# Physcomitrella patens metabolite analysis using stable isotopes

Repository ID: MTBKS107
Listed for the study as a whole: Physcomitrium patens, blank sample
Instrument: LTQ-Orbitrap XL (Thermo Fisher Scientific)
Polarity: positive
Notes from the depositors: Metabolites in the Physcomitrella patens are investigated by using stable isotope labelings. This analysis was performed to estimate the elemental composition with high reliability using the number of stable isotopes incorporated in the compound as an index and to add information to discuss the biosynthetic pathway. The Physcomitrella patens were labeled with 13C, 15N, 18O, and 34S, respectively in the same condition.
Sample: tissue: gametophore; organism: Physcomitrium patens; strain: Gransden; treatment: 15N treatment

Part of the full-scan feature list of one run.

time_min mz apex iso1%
16.20 214.655 2.8e5 24
16.20 239.171 2.4e5 -
16.20 279.086 2.2e5 15
16.20 219.065 2.2e5 -
16.20 261.076 1.6e5 -
16.23 549.117 2.5e5 24
16.25 398.156 7.8e5 17
16.31 337.121 2.5e5 20
16.33 457.151 3.3e5 18
16.33 249.123 3.2e5 -
16.33 181.636 2.6e5 -
16.36 182.141 8.5e5 8
16.36 182.134 7.6e5 20
16.36 235.180 4.6e5 -
16.36 182.144 3.5e5 20
16.36 355.183 3.2e5 44
16.36 180.147 2.6e5 21
16.36 182.151 2.2e5 16
16.36 182.124 2.2e5 19
16.36 180.148 2.0e5 28
16.36 363.257 1.9e5 -
16.36 180.639 1.7e5 -
16.36 182.155 1.6e5 -
16.36 182.112 1.5e5 -
16.36 188.627 1.4e5 -
16.38 289.183 7.2e5 16
16.38 365.196 5.0e5 37
16.38 419.077 4.7e5 16
16.38 303.198 3.9e5 17
16.38 263.139 3.4e5 16
16.38 235.094 3.0e5 -
16.38 286.191 2.9e5 -
16.38 247.136 2.6e5 17
16.38 288.186 2.5e5 -
16.38 121.078 1.8e5 -
16.38 219.141 1.8e5 -
16.38 287.189 1.8e5 -
16.38 343.729 1.5e5 -
16.38 198.237 1.5e5 -
16.38 483.168 1.4e5 -
